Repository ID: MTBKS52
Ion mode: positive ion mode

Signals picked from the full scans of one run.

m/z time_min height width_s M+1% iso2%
663.675 17.03 4.8e1 4 - -
639.676 17.03 2.8e1 3 - -
556.596 17.03 2.4e1 3 - -
183.193 17.03 1.0e1 4 - -
548.519 17.04 5.6e1 3 - -
603.565 17.04 5.6e1 5 - -
674.673 17.04 5.1e1 5 - -
667.667 17.04 4.5e1 4 - -
506.479 17.04 3.0e1 12 - -
745.617 17.04 2.0e1 4 - -
551.537 17.05 5.8e1 14 - -
649.647 17.05 5.6e1 16 - -
692.709 17.05 5.0e1 9 - -
702.701 17.05 4.9e1 7 - -
629.590 17.05 4.5e1 6 - -
659.644 17.05 4.3e1 4 - -
523.508 17.05 3.2e1 3 - -
707.734 17.05 2.6e1 5 - -
543.461 17.05 2.4e1 12 - -
475.403 17.05 1.4e1 4 - -
704.704 17.06 4.8e1 5 - -
561.524 17.06 4.1e1 14 - -
496.490 17.06 3.9e1 12 - -
750.525 17.06 3.4e1 4 - -
518.475 17.06 3.0e1 6 - -
570.496 17.06 2.8e1 5 - -
440.365 17.06 2.2e1 4 - -
740.726 17.06 2.1e1 3 - -
687.673 17.06 1.8e1 5 - -
422.384 17.06 1.6e1 5 - -
366.327 17.06 1.3e1 9 - -
635.632 17.06 6.0e1 8 - -
535.500 17.06 5.4e1 4 - -
661.643 17.06 4.7e1 6 - -
391.300 17.06 4.4e1 7 - -
508.487 17.06 4.0e1 5 - -
714.681 17.06 3.7e1 3 - -
665.678 17.06 3.6e1 4 - -
530.471 17.06 3.0e1 7 - -
494.474 17.06 3.0e1 12 - -
555.582 17.06 2.4e1 3 - -
380.348 17.06 2.3e1 7 - -
614.568 17.07 5.9e1 8 - -
600.556 17.07 5.1e1 4 - -
689.661 17.07 4.7e1 4 - -
443.343 17.07 4.2e1 4 - -
682.625 17.07 3.3e1 5 - -
441.321 17.07 3.3e1 4 - -
498.515 17.07 3.1e1 7 - -
760.740 17.07 2.2e1 5 - -
111.020 17.07 1.8e1 17 - -
959.576 17.07 1.5e1 7 - -
439.387 17.07 1.3e1 7 - -
573.520 17.08 3.2e1 4 - -
507.478 17.08 3.2e1 2 - -
584.525 17.08 3.0e1 3 - -
124.092 17.08 1.4e1 5 - -
728.690 17.09 4.5e1 8 - -
627.575 17.09 3.6e1 5 - -
532.477 17.09 3.5e1 4 - -
521.489 17.09 3.5e1 6 - -
103.957 17.09 2.0e1 7 - -
478.442 17.09 1.5e1 4 - -
633.613 17.10 6.0e1 13 - -
567.572 17.10 5.7e1 6 - -
601.552 17.10 5.4e1 5 - -
548.528 17.10 5.1e1 5 - -
537.526 17.10 5.0e1 11 - -
643.603 17.10 4.2e1 10 - -
611.643 17.10 3.9e1 8 - -
591.563 17.11 6.0e1 6 - -
688.674 17.11 5.8e1 3 - -
628.589 17.11 5.2e1 6 - -
668.642 17.11 4.9e1 4 - -
671.631 17.11 3.9e1 9 - -
509.503 17.11 2.4e1 4 - -
555.479 17.11 1.7e1 8 - -
672.632 17.12 6.1e1 8 - -
686.662 17.12 5.4e1 8 - -
575.533 17.12 5.3e1 13 - -
560.520 17.12 5.3e1 21 - -
551.544 17.12 5.3e1 8 - -
399.318 17.12 4.3e1 5 - -
542.575 17.12 3.9e1 4 - -
641.579 17.12 3.7e1 4 - -
555.573 17.12 3.1e1 11 - -
637.650 17.12 5.3e1 11 - -
355.289 17.12 2.3e1 5 - -
265.972 17.12 2.3e1 6 - -
504.458 17.12 2.2e1 5 - -
479.427 17.12 1.7e1 6 - -
512.522 17.13 4.8e1 7 - -
217.107 17.13 3.4e1 5 - -
639.554 17.13 2.7e1 4 - -
507.469 17.13 2.6e1 6 - -
574.534 17.14 5.8e1 16 - -
445.320 17.14 4.2e1 4 - -
687.672 17.14 3.5e1 5 - -
639.667 17.14 2.9e1 3 - -
530.460 17.14 2.2e1 6 - -
